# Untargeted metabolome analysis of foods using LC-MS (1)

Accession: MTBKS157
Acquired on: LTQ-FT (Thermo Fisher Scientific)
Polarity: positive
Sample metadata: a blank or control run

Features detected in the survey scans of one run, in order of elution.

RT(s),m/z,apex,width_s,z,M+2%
2478,392.287,3.8e3,134,-,-
2480,1380.994,2.9e3,13,-,-
2482,613.781,4.7e3,8,-,-
2482,249.206,3.1e3,83,-,-
2482,552.405,2.9e3,8,-,-
2486,394.584,2.7e3,21,-,-
2491,613.806,5.0e3,34,-,-
2491,789.169,3.7e3,42,-,-
2495,690.540,5.5e3,21,-,-
2495,613.816,5.3e3,19,-,-
2495,789.183,4.1e3,23,-,-
2495,394.599,3.1e3,19,-,-
2495,1381.029,3.0e3,34,-,-
2495,424.955,2.9e3,17,-,-
2499,552.436,3.8e3,25,-,-
2507,613.788,5.6e3,28,-,-
2512,424.932,3.2e3,13,-,-
2514,613.797,4.6e3,39,-,-
2514,552.419,3.3e3,43,-,-
2516,690.508,6.1e3,28,-,-
2518,690.496,5.3e3,11,-,-
2518,613.777,4.7e3,15,-,-
2518,789.143,4.2e3,24,-,-
2518,552.405,3.8e3,19,-,-
2518,424.927,2.7e3,15,-,-
2527,613.802,5.1e3,7,-,-
2527,552.424,3.5e3,13,-,-
2529,392.287,3.2e3,11,-,-
2536,690.491,5.9e3,26,-,-
2536,552.391,4.0e3,6,-,-
2536,394.568,3.5e3,8,-,-
2536,424.919,3.3e3,10,-,-
2536,1380.928,2.8e3,17,-,-
2540,613.777,4.6e3,22,-,-
2542,249.206,3.2e3,37,-,-
2544,690.528,5.6e3,15,-,-
2544,613.807,5.0e3,7,-,-
2548,789.132,3.4e3,20,-,-
2551,552.402,3.1e3,24,-,-
2551,394.576,2.9e3,18,-,-
2555,789.158,4.6e3,59,-,-
2557,552.411,4.0e3,32,-,-
2557,424.937,3.1e3,64,-,-
2559,789.178,3.7e3,13,-,-
2559,424.949,3.1e3,15,-,-
2570,613.796,5.2e3,14,-,-
2570,552.418,3.6e3,6,-,-
2570,394.585,3.5e3,18,-,-
2582,613.784,5.9e3,14,-,-
2582,249.206,2.9e3,38,-,-
2582,394.579,2.8e3,43,-,-
2584,690.499,5.5e3,29,-,-
2584,424.932,3.4e3,53,-,-
2586,789.130,2.7e3,12,-,-
2590,613.771,3.5e3,14,-,-
2590,690.486,3.4e3,14,-,-
2592,613.756,5.1e3,12,-,-
2592,552.385,3.1e3,10,-,-
2596,249.206,3.0e3,27,-,-
2605,613.768,5.3e3,8,-,-
2605,690.487,5.1e3,13,-,-
2605,552.393,3.4e3,15,-,-
2609,690.508,6.1e3,14,-,-
2609,613.787,5.9e3,23,-,-
2609,424.935,3.8e3,23,-,-
2609,394.583,3.8e3,8,-,-
2609,1380.962,3.2e3,21,-,-
2609,460.345,2.7e3,25,-,-
2619,789.167,4.2e3,14,-,-
2619,1380.987,3.2e3,37,-,-
2621,690.530,4.9e3,29,-,-
2621,552.428,2.8e3,19,-,-
2621,325.210,2.7e3,58,-,-
2623,613.809,3.9e3,12,-,-
2625,690.519,6.4e3,37,-,-
2625,613.797,5.8e3,37,-,-
2625,424.940,3.1e3,25,-,-
2628,552.419,4.0e3,44,-,-
2628,394.588,3.4e3,42,-,-
2632,613.788,5.4e3,13,-,-
2634,613.778,4.5e3,10,-,-
2634,552.402,2.9e3,13,-,-
2634,249.206,2.8e3,63,-,-
2650,394.590,2.9e3,48,-,-
2650,424.941,2.7e3,25,-,-
2653,613.811,5.1e3,12,-,-
2653,552.433,3.2e3,16,-,-
2654,696.436,4.6e3,14,1,-
2661,613.788,5.6e3,28,-,-
2661,690.506,5.6e3,8,-,-
2661,789.145,3.9e3,10,-,-
2661,552.409,3.6e3,8,-,-
2667,613.809,5.7e3,26,-,-
2667,392.287,4.3e3,149,-,-
2667,424.946,3.1e3,13,-,-
2669,1380.971,3.1e3,21,-,-
2676,690.514,5.5e3,26,-,-
2678,690.528,5.6e3,13,-,-
2678,789.173,3.7e3,11,-,-
2678,552.424,3.3e3,11,-,-
2682,613.778,5.2e3,15,-,-
2687,424.925,2.8e3,20,-,-
2691,613.797,4.5e3,24,-,-
2691,740.463,3.9e3,12,-,-
2691,249.206,3.0e3,66,-,-
2695,613.782,6.2e3,19,-,-
2695,690.501,6.1e3,19,-,-
2695,789.137,4.5e3,38,-,-
2695,552.406,4.1e3,23,-,-
2695,1380.952,3.3e3,21,-,-
2695,424.929,3.1e3,23,-,-
2695,460.339,2.7e3,34,-,-
2701,1380.981,2.9e3,19,-,-
2703,690.508,5.4e3,13,-,-
2703,424.933,2.8e3,10,-,-
2706,266.232,3.0e3,68,-,-
2708,613.797,5.5e3,11,-,-
2708,394.586,3.0e3,76,-,-
2710,392.287,3.8e3,24,-,-
2710,424.921,3.1e3,25,-,-
2712,690.487,6.0e3,11,-,-
2712,613.769,5.8e3,13,-,-
2712,789.128,4.3e3,22,-,-
2712,552.396,3.9e3,11,-,-
2712,394.567,3.2e3,28,-,-
2714,690.498,5.6e3,15,-,-
2714,394.576,2.8e3,22,-,-
2725,613.798,5.3e3,15,-,-
2725,424.942,2.9e3,21,-,-
2727,690.516,5.5e3,19,-,-
2729,392.287,4.1e3,51,-,-
2729,1380.983,2.9e3,15,-,-
2734,613.790,4.9e3,23,-,-
2744,789.155,4.3e3,20,-,-
2744,198.185,2.6e3,55,-,-
2748,394.591,3.2e3,29,-,-
2750,430.243,3.0e3,20,-,-
2752,392.287,4.0e3,80,-,-
2754,613.791,5.4e3,20,-,-
2754,424.937,2.6e3,44,-,-
2758,613.800,6.0e3,47,-,-
2758,424.943,3.5e3,22,-,-
2762,424.949,2.7e3,10,-,-
2773,789.132,3.3e3,12,-,-
2785,613.835,3.4e3,14,-,-
2785,690.559,2.8e3,19,-,-
2791,613.790,3.9e3,21,-,-
2793,789.182,4.5e3,23,-,-
2793,460.364,2.7e3,15,-,-
2795,552.434,4.2e3,25,-,-
2795,424.952,3.3e3,54,-,-
2797,552.410,2.8e3,37,-,-
2804,552.414,3.4e3,17,-,-
2810,789.166,4.6e3,71,-,-
2810,1380.995,3.3e3,21,-,-
2810,502.205,2.7e3,56,-,-
2814,613.792,5.8e3,12,-,-
2816,460.350,2.7e3,10,-,-
2818,613.813,6.0e3,19,-,-
2818,502.214,2.8e3,42,-,-
2820,613.803,6.4e3,65,-,-
2820,690.524,6.1e3,71,-,-
2820,552.424,4.2e3,73,-,-
2820,394.593,3.5e3,29,-,-
2820,1104.813,2.7e3,44,-,-
2822,552.434,3.7e3,15,-,-
2822,424.942,3.7e3,19,-,-
2822,249.206,3.0e3,116,-,-
2831,552.415,2.7e3,25,-,-
2833,480.489,2.8e3,641,-,-
2833,394.574,2.8e3,11,-,-
2835,1380.973,3.0e3,15,-,-
2843,424.928,2.8e3,38,-,-
2843,502.188,2.6e3,25,-,-
2845,613.785,5.7e3,36,-,-
2845,789.142,4.3e3,21,-,-
2845,552.407,3.6e3,33,-,-
2847,690.504,5.6e3,29,-,-
2847,1380.953,3.0e3,12,-,-
2854,483.070,2.9e3,2466,-,-
2856,613.796,5.6e3,25,-,-
2856,392.287,3.7e3,54,-,-
2856,394.588,3.1e3,20,-,-
2858,266.232,2.8e3,91,-,-
2860,690.481,3.2e3,27,-,-
2860,613.775,2.9e3,14,-,-
2866,511.327,2.9e3,12,-,-
2868,394.593,3.1e3,35,-,-
2870,520.713,4.2e3,1136,-,-
2874,613.829,3.6e3,20,-,-
2874,552.443,3.3e3,22,-,-
2874,690.555,2.9e3,12,-,-
2878,613.819,4.9e3,20,-,-
2878,552.433,4.3e3,34,-,-
2880,789.184,4.5e3,14,-,-
2884,690.503,6.3e3,10,-,-
2884,613.784,6.1e3,10,-,-
2886,613.807,6.0e3,24,-,-
2886,552.427,3.8e3,14,-,-
2886,424.948,3.7e3,51,-,-
2886,394.597,3.6e3,40,-,-
2888,690.529,5.9e3,24,-,-
2888,394.579,3.3e3,42,-,-
2890,613.787,6.0e3,16,-,-
2890,920.665,2.8e3,24,-,-
2894,690.517,4.4e3,12,-,-
2894,266.232,2.7e3,14,-,-
2900,690.507,5.8e3,42,-,-
2902,789.155,4.3e3,18,-,-
2906,690.495,5.9e3,16,-,-
2906,552.406,3.9e3,14,-,-
2908,613.769,4.7e3,16,-,-
2910,392.287,3.9e3,114,-,-
2910,1380.940,3.4e3,16,-,-
2918,552.426,3.5e3,22,-,-
2918,394.593,2.9e3,20,-,-
2920,690.527,5.5e3,16,-,-
2920,613.802,5.2e3,24,-,-
2920,789.164,4.3e3,8,-,-
2920,1380.994,3.0e3,14,-,-
2922,613.811,3.4e3,14,-,-
2924,394.579,2.6e3,14,-,-
2930,552.412,4.6e3,21,-,-
2930,424.935,3.9e3,21,-,-
2930,460.346,2.7e3,29,-,-
2934,613.776,5.7e3,13,-,-
2934,552.401,3.8e3,13,-,-
2936,394.584,3.8e3,37,-,-
2940,611.602,2.6e3,10,-,-
2948,690.524,6.4e3,17,-,-
2948,613.808,5.7e3,11,-,-
2948,552.428,3.7e3,15,-,-
2948,424.948,3.6e3,9,-,-
2948,394.595,3.3e3,15,-,-
2955,613.800,6.4e3,17,-,-
2955,552.421,4.0e3,27,-,-
2955,424.944,3.5e3,13,-,-
2955,394.591,3.3e3,17,-,-
2957,424.930,3.1e3,21,-,-
2959,690.498,6.2e3,11,-,-
2959,613.781,5.8e3,19,-,-
2959,789.138,4.4e3,18,-,-
2959,249.206,3.2e3,70,-,-
2961,394.586,3.3e3,46,-,-
2963,1380.964,3.4e3,46,-,-
2963,1104.803,2.7e3,78,-,-
2965,552.395,4.1e3,14,-,-
2965,424.922,3.7e3,16,-,-
2965,394.571,3.5e3,10,-,-
2965,460.331,2.9e3,16,-,-
2967,424.937,3.4e3,18,-,-
2969,690.485,4.4e3,10,-,-
2969,789.121,3.2e3,10,-,-
2980,613.803,5.9e3,13,-,-
2980,552.425,4.0e3,13,-,-
2980,460.351,3.0e3,23,-,-
2984,613.823,6.4e3,10,-,-
2986,1380.981,3.5e3,67,-,-
2986,920.679,2.8e3,27,-,-
2990,394.588,3.9e3,27,-,-
2990,424.932,3.3e3,25,-,-
2992,690.506,6.4e3,23,-,-
2992,613.784,6.0e3,13,-,-
2992,552.408,4.1e3,21,-,-
2992,920.664,2.9e3,93,-,-
2996,394.582,3.3e3,13,-,-
2998,424.934,3.2e3,17,-,-
2999,394.594,2.7e3,9,-,-
3009,394.600,3.2e3,11,-,-
3009,424.952,3.2e3,26,-,-
3013,552.421,4.3e3,19,-,-
3016,613.830,2.8e3,15,-,-
3016,690.563,2.8e3,9,-,-
3018,613.817,5.3e3,17,-,-
3018,690.543,4.6e3,15,-,-
3018,249.206,3.3e3,139,-,-
3018,552.438,3.2e3,11,-,-
3018,424.959,2.8e3,8,-,-
3022,424.946,3.7e3,27,-,-
3022,920.694,2.6e3,14,-,-
3024,690.514,6.0e3,27,-,-
3024,552.413,4.4e3,13,-,-
3024,424.939,3.6e3,30,-,-
3026,392.287,3.9e3,61,-,-
3026,1381.006,3.4e3,28,-,-
3026,460.357,2.8e3,30,-,-
3028,613.787,6.0e3,17,-,-
3028,789.171,4.6e3,33,-,-
3030,613.806,6.2e3,17,-,-
3030,552.428,4.2e3,29,-,-
3034,613.835,4.1e3,10,-,-
3041,613.815,6.4e3,17,-,-
3041,552.434,4.4e3,19,-,-
3041,424.951,3.4e3,21,-,-
3041,920.707,2.6e3,19,-,-
3043,394.595,2.9e3,13,-,-
3045,789.184,4.4e3,23,-,-
3047,394.599,3.7e3,17,-,-
3053,690.491,5.4e3,10,-,-
3053,613.773,4.8e3,13,-,-
3053,552.398,3.3e3,11,-,-
3053,392.287,3.0e3,10,-,-
3057,789.161,4.6e3,64,-,-
3057,552.417,4.0e3,12,-,-
3057,424.939,3.6e3,27,-,-
3059,690.516,6.0e3,17,-,-
3059,1380.989,3.6e3,33,-,-
3061,690.500,4.9e3,15,-,-
3061,613.780,4.2e3,13,-,-
3064,690.535,6.2e3,11,-,-
3064,613.810,6.0e3,9,-,-
3064,789.180,4.7e3,9,-,-
3064,552.426,4.4e3,25,-,-
3068,613.803,6.1e3,20,-,-
3070,392.287,3.0e3,21,-,-
3070,920.680,2.7e3,60,-,-
3074,394.592,3.4e3,48,-,-
3082,613.824,4.5e3,10,-,-
3082,198.185,2.7e3,150,-,-
3084,392.287,3.5e3,14,-,-
3088,789.150,4.9e3,67,-,-
3088,424.932,3.7e3,31,-,-
3094,1104.787,2.7e3,25,-,-
3094,479.848,2.6e3,428,-,-
3096,552.412,4.2e3,30,-,-
3096,424.937,3.5e3,11,-,-
3096,394.585,3.4e3,18,-,-
3098,690.508,6.4e3,31,-,-
3098,920.666,2.9e3,23,-,-
3098,460.347,2.6e3,34,-,-
3099,690.530,6.3e3,16,-,-
3099,394.597,3.5e3,24,-,-
3099,424.948,3.5e3,13,-,-
3101,394.579,3.5e3,31,-,-
3105,613.803,3.4e3,8,-,-
3109,552.416,4.5e3,27,-,-
3117,424.941,3.9e3,20,-,-
3121,690.495,5.9e3,18,-,-
3121,789.134,4.6e3,10,-,-
3127,552.421,4.3e3,24,-,-
3127,920.675,2.8e3,22,-,-
3129,394.586,2.9e3,18,-,-
3131,483.720,2.8e3,1295,-,-
3133,1380.977,3.6e3,41,-,-
3135,613.765,6.1e3,22,-,-
3135,552.391,4.0e3,20,-,-
3141,690.508,6.2e3,39,-,-
3143,552.410,4.0e3,29,-,-
3143,424.934,3.3e3,18,-,-
3143,460.346,2.7e3,72,-,-
3149,613.761,5.3e3,6,-,-
3149,690.484,5.1e3,10,-,-
3149,789.119,4.1e3,21,-,-
3149,1380.913,3.6e3,22,-,-
3149,552.390,3.5e3,21,-,-
3149,424.914,2.8e3,8,-,-
3156,424.935,4.1e3,47,-,-
3156,552.412,4.0e3,30,-,-
3160,613.765,5.2e3,11,-,-
3160,690.477,5.1e3,15,-,-
3160,424.917,3.2e3,13,-,-
3164,789.129,5.0e3,13,-,-
3164,394.577,3.0e3,40,-,-
3165,613.775,6.5e3,17,-,-
3165,552.397,4.5e3,17,-,-
3165,424.924,3.8e3,13,-,-
3165,394.572,3.6e3,11,-,-
3165,460.334,2.6e3,13,-,-
3177,613.807,4.5e3,18,-,-
3179,392.287,4.0e3,105,-,-
3179,394.586,4.0e3,33,-,-
3179,325.210,2.6e3,33,-,-
3181,613.812,4.6e3,14,-,-
3181,613.824,3.8e3,10,-,-
3181,789.178,3.5e3,10,-,-
3181,1381.012,3.2e3,10,-,-
3181,552.430,3.0e3,18,-,-
3181,424.948,2.7e3,10,-,-
3183,460.347,2.7e3,43,-,-
3191,613.783,6.5e3,20,-,-
3191,789.140,4.6e3,16,-,-
3191,552.405,4.2e3,14,-,-
3191,424.929,3.5e3,22,-,-
3191,394.577,3.4e3,16,-,-
3193,502.192,2.7e3,41,-,-
3195,613.773,4.4e3,18,-,-
3195,690.490,4.3e3,18,-,-
3195,789.125,3.3e3,12,-,-
3201,789.175,4.3e3,13,-,-
3203,690.534,5.9e3,9,-,-
3203,394.595,3.6e3,26,-,-
3207,789.156,4.7e3,10,-,-
3207,394.589,3.9e3,28,-,-
3207,424.940,3.9e3,10,-,-
3209,552.415,4.5e3,14,-,-
3211,518.461,4.0e3,1292,-,-
3213,502.207,3.0e3,16,-,-
3213,1104.815,2.8e3,24,-,-
3215,789.169,5.0e3,12,-,-
3215,552.424,4.6e3,20,-,-
